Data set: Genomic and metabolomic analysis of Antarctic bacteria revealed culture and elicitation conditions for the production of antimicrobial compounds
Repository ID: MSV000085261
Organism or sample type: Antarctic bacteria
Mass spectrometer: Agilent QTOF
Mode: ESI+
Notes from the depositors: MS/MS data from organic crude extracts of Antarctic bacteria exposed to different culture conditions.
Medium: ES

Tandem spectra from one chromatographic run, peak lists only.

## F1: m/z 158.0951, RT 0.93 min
data = [
    (89.0362,100),
    (63.0223,76),
    (65.0380,58),
    (51.0223,58),
    (115.0516,26),
    (77.0350,24),
    (62.0133,24),
    (80.0511,20),
    (154.0614,19),
    (102.0431,17),
    (57.9358,15),
    (114.0432,14),
    (88.0180,13),
    (128.0587,12),
    (141.0553,12),
    (74.0172,11),
    (77.0070,10),
    (66.0390,9),
    (60.9551,9),
    (76.0316,7),
    (76.9224,7),
    (92.0584,5),
    (72.9357,3)
]

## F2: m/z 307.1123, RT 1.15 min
data = [
    (77.0362,100),
    (119.0553,62),
    (51.0214,46),
    (92.0478,39),
    (65.0385,36),
    (93.0558,33),
    (236.0895,32),
    (107.0476,30),
    (118.0641,27),
    (158.0883,26),
    (152.0564,23),
    (60.9852,22),
    (150.0900,13),
    (190.0635,13),
    (186.8291,7)
]

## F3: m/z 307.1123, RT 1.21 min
data = [
    (77.0384,100),
    (115.0495,63),
    (109.0713,35),
    (78.9644,35),
    (51.9377,28),
    (253.0865,26),
    (81.0671,26),
    (106.0641,24),
    (186.8339,21),
    (93.0620,18),
    (199.1154,18),
    (79.0165,17),
    (167.0681,16),
    (94.0653,12),
    (150.0591,10),
    (115.0735,5),
    (170.8343,4)
]

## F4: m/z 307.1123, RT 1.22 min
data = [
    (77.0374,100),
    (65.0366,65),
    (194.0836,21),
    (51.0208,21),
    (92.0482,21),
    (116.0570,17),
    (103.0566,14),
    (56.9666,11),
    (120.0528,10),
    (56.0609,10),
    (79.0554,8),
    (115.0549,7),
    (263.1162,6),
    (220.0876,6),
    (54.0189,6),
    (91.0618,6),
    (51.9377,5),
    (93.0557,5),
    (144.0753,5),
    (120.0827,5),
    (78.9674,4),
    (132.0768,4)
]

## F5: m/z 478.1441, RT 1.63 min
data = [
    (95.0469,100),
    (88.0191,85),
    (122.9567,70),
    (99.0395,69),
    (218.0887,63),
    (149.0620,57),
    (196.0676,56),
    (292.8768,54),
    (259.1278,48),
    (136.0597,47),
    (234.1085,46),
    (191.0695,45),
    (445.6933,40),
    (96.0753,39),
    (276.0918,39),
    (129.0657,38),
    (263.1107,37),
    (51.0025,32),
    (158.0934,29),
    (156.8906,29),
    (312.1344,28),
    (167.0637,27),
    (330.1668,23),
    (261.1345,23),
    (108.0484,22),
    (100.0745,22),
    (58.9580,21),
    (223.0316,19)
]

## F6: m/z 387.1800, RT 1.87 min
data = [
    (105.0576,100),
    (77.0291,42),
    (79.0452,37),
    (103.0413,22),
    (106.0594,9),
    (91.0438,7),
    (104.0434,5),
    (51.0159,4),
    (55.0469,3),
    (78.0311,3),
    (80.0488,3),
    (128.0443,2)
]

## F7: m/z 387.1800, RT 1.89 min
data = [
    (105.0585,100),
    (79.0445,41),
    (77.0301,31),
    (103.0426,15),
    (106.0616,8),
    (91.0457,4),
    (51.0181,4),
    (78.0315,4),
    (53.0324,3),
    (80.0489,2)
]

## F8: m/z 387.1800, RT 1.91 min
data = [
    (105.0584,100),
    (77.0301,50),
    (79.0447,34),
    (103.0417,16),
    (106.0614,9),
    (91.0430,7),
    (65.0307,3),
    (51.0167,2),
    (78.0351,2)
]

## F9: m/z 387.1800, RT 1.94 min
data = [
    (105.0588,100),
    (79.0462,51),
    (77.0307,50),
    (103.0440,11),
    (91.0454,8),
    (106.0626,6),
    (93.0591,5),
    (51.0163,5),
    (80.0490,5),
    (78.0322,4),
    (104.0494,4),
    (65.0319,3),
    (69.0267,3)
]

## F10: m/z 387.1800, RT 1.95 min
data = [
    (105.0588,100),
    (79.0453,49),
    (77.0302,44),
    (103.0434,19),
    (106.0601,11),
    (91.0452,9),
    (80.0482,4),
    (104.0450,4),
    (51.0179,3),
    (93.0579,3),
    (78.0328,3),
    (65.0329,3),
    (66.0387,2)
]

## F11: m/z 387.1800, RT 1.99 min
data = [
    (105.0885,100),
    (77.0516,42),
    (79.0687,35),
    (103.0709,17),
    (106.0899,10),
    (91.0695,6),
    (51.0302,4),
    (80.0720,3),
    (104.0805,3)
]

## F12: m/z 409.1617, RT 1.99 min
data = [
    (168.8238,100),
    (117.0767,70),
    (77.0544,15),
    (168.8752,15),
    (59.0563,4)
]

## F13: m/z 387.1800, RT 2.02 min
data = [
    (105.0589,100),
    (77.0294,37),
    (79.0455,34),
    (103.0422,22),
    (80.0484,6),
    (106.0609,6),
    (91.0409,3),
    (104.0436,3),
    (97.8973,2)
]

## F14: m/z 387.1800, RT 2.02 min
data = [
    (105.0592,100),
    (77.0299,55),
    (79.0458,39),
    (103.0430,22),
    (91.0445,7),
    (106.0608,7),
    (80.0478,3),
    (51.0172,3),
    (55.0121,3),
    (78.0335,2)
]

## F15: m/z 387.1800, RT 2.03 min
data = [
    (105.0581,100),
    (79.0454,34),
    (77.0296,28),
    (103.0417,24),
    (106.0594,7),
    (51.0171,7),
    (65.0309,5),
    (78.0329,5),
    (91.0427,4),
    (104.0477,2)
]

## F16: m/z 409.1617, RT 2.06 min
data = [
    (119.0357,100),
    (55.0486,72),
    (107.0446,46),
    (67.0491,32),
    (77.0297,16),
    (195.0699,4)
]

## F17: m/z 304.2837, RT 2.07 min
data = [
    (56.0435,100),
    (57.0622,69),
    (88.0626,50),
    (57.0460,13),
    (116.0361,5)
]

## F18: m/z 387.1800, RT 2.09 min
data = [
    (105.0579,100),
    (79.0455,47),
    (77.0295,40),
    (103.0423,19),
    (106.0632,7),
    (91.0428,6),
    (78.0337,5),
    (80.0477,3),
    (104.0474,3)
]

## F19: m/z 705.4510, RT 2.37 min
data = [
    (62.9812,100),
    (205.0796,86),
    (104.9918,15),
    (206.0827,8),
    (69.0331,4),
    (173.0790,2)
]

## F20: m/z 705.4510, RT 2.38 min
data = [
    (62.9811,100),
    (205.0794,93),
    (104.9919,14),
    (71.0836,9),
    (69.0313,7),
    (107.0852,5),
    (206.0828,4),
    (150.1317,3),
    (95.0821,3),
    (57.0698,3),
    (84.0844,3),
    (207.0817,2),
    (96.0920,2)
]

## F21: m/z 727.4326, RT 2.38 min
data = [
    (205.0805,100),
    (62.9810,62),
    (104.9936,17),
    (206.0824,12),
    (121.1007,4),
    (126.9723,4),
    (252.1187,3),
    (69.0705,3),
    (207.0809,3),
    (120.9637,2)
]

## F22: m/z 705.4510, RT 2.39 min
data = [
    (62.9811,100),
    (205.0795,83),
    (206.0815,13),
    (104.9921,7),
    (69.0328,7),
    (106.0273,4),
    (55.0529,4),
    (187.0488,3),
    (57.0687,3),
    (93.0697,3),
    (71.0863,3),
    (84.0866,2),
    (124.0329,2),
    (215.1049,2),
    (327.2655,2)
]

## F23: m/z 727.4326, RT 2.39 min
data = [
    (205.0786,100),
    (62.9807,64),
    (104.9903,12),
    (55.0532,4),
    (67.0530,3),
    (204.9899,3),
    (203.0631,2),
    (69.0715,2),
    (95.0813,2),
    (260.0462,2),
    (126.9746,2)
]

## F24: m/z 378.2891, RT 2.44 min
data = [
    (167.0712,100),
    (184.0972,51),
    (55.0534,50),
    (168.0791,35),
    (93.0557,26),
    (107.0597,23),
    (183.0875,14),
    (169.0852,11),
    (195.0885,11),
    (166.0613,11),
    (185.1018,10),
    (119.0573,8),
    (56.0519,8),
    (120.0679,7),
    (211.1067,6),
    (130.0638,6),
    (145.0687,6),
    (65.0371,5),
    (66.0463,5),
    (210.1024,5),
    (80.0471,5),
    (91.0542,5),
    (117.0413,5),
    (157.0926,4),
    (118.0533,4),
    (182.0949,4),
    (94.0591,3),
    (92.0476,3)
]

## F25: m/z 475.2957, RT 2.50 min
data = [
    (57.0792,100),
    (77.0512,47),
    (91.0679,19),
    (251.0855,14),
    (175.0412,12),
    (152.0876,10),
    (147.1381,10),
    (153.0943,9),
    (95.0646,8),
    (105.0859,7),
    (78.0559,7),
    (215.0576,6),
    (154.0981,5),
    (130.0823,4),
    (117.0873,4),
    (146.0826,3),
    (65.0486,3),
    (233.0835,3),
    (191.0986,3),
    (193.1171,2),
    (221.1412,2),
    (197.1001,2),
    (447.3155,2),
    (119.0993,2),
    (150.1275,2)
]

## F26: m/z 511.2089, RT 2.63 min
data = [
    (57.0642,100),
    (70.0567,26),
    (88.0657,26),
    (102.0824,18),
    (71.0770,14),
    (69.0600,13),
    (174.1101,10),
    (59.0427,7),
    (120.0756,6),
    (287.1170,5),
    (95.0813,5),
    (295.0865,3),
    (211.1047,3)
]

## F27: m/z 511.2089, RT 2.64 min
data = [
    (57.0621,100),
    (88.0637,78),
    (55.0475,33),
    (70.0577,25),
    (73.0181,22),
    (169.0642,21),
    (208.1120,18),
    (83.0392,17),
    (269.2209,16),
    (206.0673,11),
    (97.0540,11),
    (409.1306,6),
    (58.0578,5)
]

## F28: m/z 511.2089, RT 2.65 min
data = [
    (57.0637,100),
    (70.0576,58),
    (67.0462,33),
    (235.1010,30),
    (426.0544,30),
    (105.0588,26),
    (88.0657,23),
    (69.0248,21),
    (406.3783,21),
    (264.1736,17),
    (141.0499,13),
    (158.0837,7),
    (71.0795,7),
    (233.0898,7),
    (103.0850,4),
    (118.0555,3)
]

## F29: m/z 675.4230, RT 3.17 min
data = [
    (119.0815,100),
    (58.0375,30),
    (62.0303,25),
    (69.0331,24),
    (121.0621,17),
    (91.0560,16),
    (105.0643,15),
    (83.0472,14),
    (93.0669,13),
    (419.1729,11),
    (133.0514,11),
    (275.1470,11),
    (174.1264,10),
    (57.0722,10),
    (120.0900,9),
    (132.0721,9),
    (550.7576,4)
]

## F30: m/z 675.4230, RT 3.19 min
data = [
    (105.0685,100),
    (93.0693,60),
    (91.0531,50),
    (83.0818,43),
    (368.1438,38),
    (99.0435,35),
    (121.0651,34),
    (71.0838,33),
    (85.0248,33),
    (69.0322,31),
    (96.0141,25),
    (144.0734,20),
    (174.1283,15),
    (556.3328,10)
]
